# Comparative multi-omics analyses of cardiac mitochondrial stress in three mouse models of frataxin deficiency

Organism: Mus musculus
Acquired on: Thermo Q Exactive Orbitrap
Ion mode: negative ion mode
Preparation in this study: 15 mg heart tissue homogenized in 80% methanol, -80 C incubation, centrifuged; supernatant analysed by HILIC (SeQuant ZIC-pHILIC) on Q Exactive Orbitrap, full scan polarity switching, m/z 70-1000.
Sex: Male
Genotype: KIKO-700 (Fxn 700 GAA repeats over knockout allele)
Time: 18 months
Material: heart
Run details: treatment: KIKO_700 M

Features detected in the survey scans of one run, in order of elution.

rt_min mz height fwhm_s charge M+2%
8.42 86.025 3.4e4 6 - -
8.42 187.038 1.8e4 20 - -
8.44 196.059 4.6e4 9 - -
8.44 150.000 4.6e4 14 - -
8.44 121.944 3.2e4 11 - -
8.44 200.020 2.5e4 12 - -
8.44 164.994 1.9e4 9 - -
8.46 253.031 1.6e5 30 - -
8.46 217.083 1.4e5 12 - -
8.46 292.031 2.2e4 6 - -
8.46 218.103 2.1e4 17 - -
8.46 179.014 1.9e4 15 - -
8.46 145.087 1.8e4 15 - -
8.46 186.041 1.3e4 18 - -
8.48 256.996 2.3e4 22 - -
8.48 168.041 2.3e4 16 - -
8.48 177.967 2.2e4 16 - -
8.48 188.093 2.2e4 12 - -
8.48 170.082 1.7e4 9 - -
8.50 152.023 5.1e4 21 - -
8.50 391.020 3.6e4 38 - -
8.50 211.082 3.1e4 11 - -
8.50 286.003 2.4e4 20 - -
8.50 121.004 2.3e4 11 - -
8.50 148.970 1.9e4 12 - -
8.53 272.045 3.1e4 14 - -
8.53 138.002 1.6e4 16 - -
8.53 112.012 1.4e4 7 - -
8.55 156.991 7.8e4 92 - -
8.55 138.031 4.8e4 27 - -
8.55 163.004 2.7e4 14 - -
8.55 319.094 2.5e4 11 - -
8.55 228.084 2.3e4 10 - -
8.55 250.951 1.7e4 7 - -
8.57 278.124 4.6e4 12 - -
8.57 155.071 3.1e4 12 - -
8.57 143.021 2.8e4 86 - -
8.57 128.030 2.3e4 23 - -
8.57 127.076 2.3e4 10 - -
8.57 343.037 2.0e4 10 - -
8.57 125.047 1.7e4 21 - -
8.57 159.041 1.6e4 14 - -
8.59 210.038 6.8e4 10 - -
8.59 213.124 5.8e4 16 - -
8.59 176.981 4.5e4 25 - -
8.59 286.024 4.2e4 10 - -
8.59 320.062 3.3e4 21 - -
8.59 150.042 3.1e4 16 - -
8.59 309.015 2.6e4 18 - -
8.59 270.047 2.4e4 6 - -
8.59 146.012 2.1e4 89 - -
8.59 368.027 2.0e4 7 - -
8.59 383.983 1.9e4 14 - -
8.59 123.045 1.7e4 20 - -
8.59 149.946 1.5e4 25 - -
8.59 256.236 1.5e4 34 - -
8.61 169.017 8.4e4 16 - -
8.61 213.013 8.0e4 12 - -
8.61 128.039 2.8e4 14 - -
8.61 263.117 2.5e4 11 - -
8.61 139.040 2.1e4 28 - -
8.61 108.020 2.0e4 15 - -
8.61 152.064 1.5e4 15 - -
8.61 211.036 1.5e4 14 - -
8.61 225.994 1.4e4 21 - -
8.63 219.977 1.3e5 22 - -
8.63 374.992 5.4e4 28 - -
8.63 179.035 5.2e4 142 - -
8.63 132.982 3.6e4 25 - -
8.63 441.018 3.4e4 9 - -
8.63 128.040 2.9e4 51 - -
8.63 325.041 2.4e4 6 - -
8.63 178.978 2.1e4 27 - -
8.63 125.900 2.1e4 21 - -
8.63 290.135 2.0e4 10 - -
8.63 284.030 1.8e4 11 - -
8.63 280.068 1.7e4 14 - -
8.63 125.044 1.7e4 16 - -
8.65 204.000 5.4e4 21 - -
8.65 301.980 5.3e4 21 - -
8.65 222.952 3.5e4 15 - -
8.65 91.031 2.7e4 6 - -
8.65 168.066 2.3e4 80 - -
8.65 300.009 2.2e4 9 - -
8.65 234.976 1.8e4 18 - -
8.65 185.994 1.6e4 5 - -
8.65 144.045 1.6e4 89 - -
8.65 143.054 1.5e4 10 - -
8.65 195.933 1.5e4 17 - -
8.65 361.989 1.4e4 9 - -
8.67 190.026 2.3e4 87 - -
8.67 456.995 2.1e4 17 - -
8.67 285.026 1.7e4 12 - -
8.67 206.046 1.6e4 11 - -
8.67 188.056 1.5e4 15 - -
8.69 359.014 6.5e4 23 - -
8.69 89.040 2.3e4 10 - -
8.69 181.025 2.2e4 36 - -
8.69 160.040 1.8e4 21 - -
8.71 143.991 1.5e5 27 - -
8.71 195.044 9.2e4 12 - -
8.71 101.981 2.2e4 6 - -
8.73 155.010 9.6e4 12 - -
8.73 168.030 4.4e4 180 - -
8.73 149.989 4.4e4 75 - -
8.73 109.000 2.8e4 56 - -
8.73 91.031 2.4e4 9 - -
8.73 186.002 1.5e4 6 - -
8.73 128.018 1.4e4 13 - -
8.75 302.051 3.0e4 22 - -
8.75 305.096 2.5e4 5 - -
8.75 131.010 1.8e4 9 - -
8.77 127.001 9.0e4 18 - -
8.77 460.111 2.0e4 20 - -
8.77 116.043 1.7e4 29 - -
8.79 142.998 1.5e5 9 - -
8.79 187.072 7.1e4 16 - -
8.79 187.109 4.5e4 11 - -
8.79 180.033 3.0e4 16 - -
8.79 89.140 2.8e4 32 - -
8.79 278.077 1.9e4 15 - -
8.79 162.056 1.8e4 18 - -
8.81 223.093 1.5e5 13 1 -
8.81 183.027 6.2e4 17 - -
8.81 362.130 4.3e4 21 - -
8.81 545.303 2.3e4 7 - -
8.81 540.349 1.9e4 11 - -
8.81 118.041 1.9e4 71 - -
8.81 243.036 1.8e4 18 - -
8.81 539.213 1.8e4 11 - -
8.81 179.014 1.7e4 10 - -
8.81 284.267 1.7e4 47 - -
8.81 221.116 1.5e4 13 - -
8.81 384.199 1.4e4 7 - -
8.83 250.129 1.0e5 13 - -
8.83 94.972 9.8e4 242 - -
8.83 542.329 9.0e4 10 1 -
8.83 378.108 7.0e4 20 - -
8.83 198.072 6.0e4 18 - -
8.83 544.308 2.6e4 11 - -
8.83 320.146 2.2e4 7 - -
8.83 357.180 2.2e4 11 - -
8.83 703.433 2.2e4 5 - -
8.83 249.109 2.1e4 15 - -
8.83 171.139 1.9e4 71 - -
8.83 185.057 1.8e4 22 - -
8.83 624.331 1.5e4 9 - -
8.83 243.062 1.3e4 12 - -
8.85 218.140 1.3e5 13 1 -
8.85 169.098 4.4e4 16 - -
8.85 130.014 3.2e4 47 - -
8.85 99.045 3.0e4 47 - -
8.85 225.055 2.4e4 12 - -
8.85 518.284 2.2e4 6 - -
8.85 175.025 2.2e4 20 - -
8.85 217.119 2.1e4 9 - -
8.85 379.245 1.9e4 9 - -
8.85 463.228 1.9e4 7 - -
8.85 163.051 1.8e4 48 - -
8.85 144.103 1.8e4 9 - -
8.85 303.125 1.5e4 17 - -
8.85 127.034 1.4e4 15 - -
8.87 208.986 1.5e5 20 - -
8.87 210.983 5.8e4 17 - -
8.87 259.013 3.9e4 22 - -
8.87 201.088 3.2e4 11 - -
8.87 132.066 3.0e4 17 - -
8.87 109.008 2.5e4 18 - -
8.87 189.052 2.0e4 18 - -
8.87 119.024 1.4e4 9 - -
8.89 156.005 1.4e5 98 - -
8.89 228.009 3.2e4 20 - -
8.89 149.010 2.8e4 15 - -
8.89 110.001 2.6e4 95 - -
8.89 182.013 2.5e4 13 - -
8.89 308.099 2.4e4 10 - -
8.89 129.970 2.3e4 91 - -
8.89 207.045 2.2e4 16 - -
8.89 166.062 1.8e4 13 - -
8.89 341.016 1.7e4 15 - -
8.89 177.048 1.7e4 10 - -
8.89 202.072 1.7e4 37 - -
8.89 111.045 1.4e4 21 - -
8.89 175.051 1.4e4 10 - -
8.91 124.004 1.5e5 105 - -
8.91 302.122 1.3e5 20 - -
8.91 124.999 6.0e4 26 - -
8.91 154.026 4.1e4 20 - -
8.91 248.095 3.1e4 10 - -
8.91 171.077 2.9e4 22 - -
8.91 300.095 2.8e4 16 - -
8.91 502.277 2.7e4 9 - -
8.91 155.082 2.6e4 12 - -
8.91 91.031 2.0e4 27 - -
8.91 140.072 1.7e4 13 - -
8.91 153.067 1.7e4 16 - -
8.91 197.078 1.6e4 13 - -
8.91 138.039 1.6e4 23 - -
8.93 341.171 1.1e5 11 1 -
8.93 202.987 4.9e4 49 - -
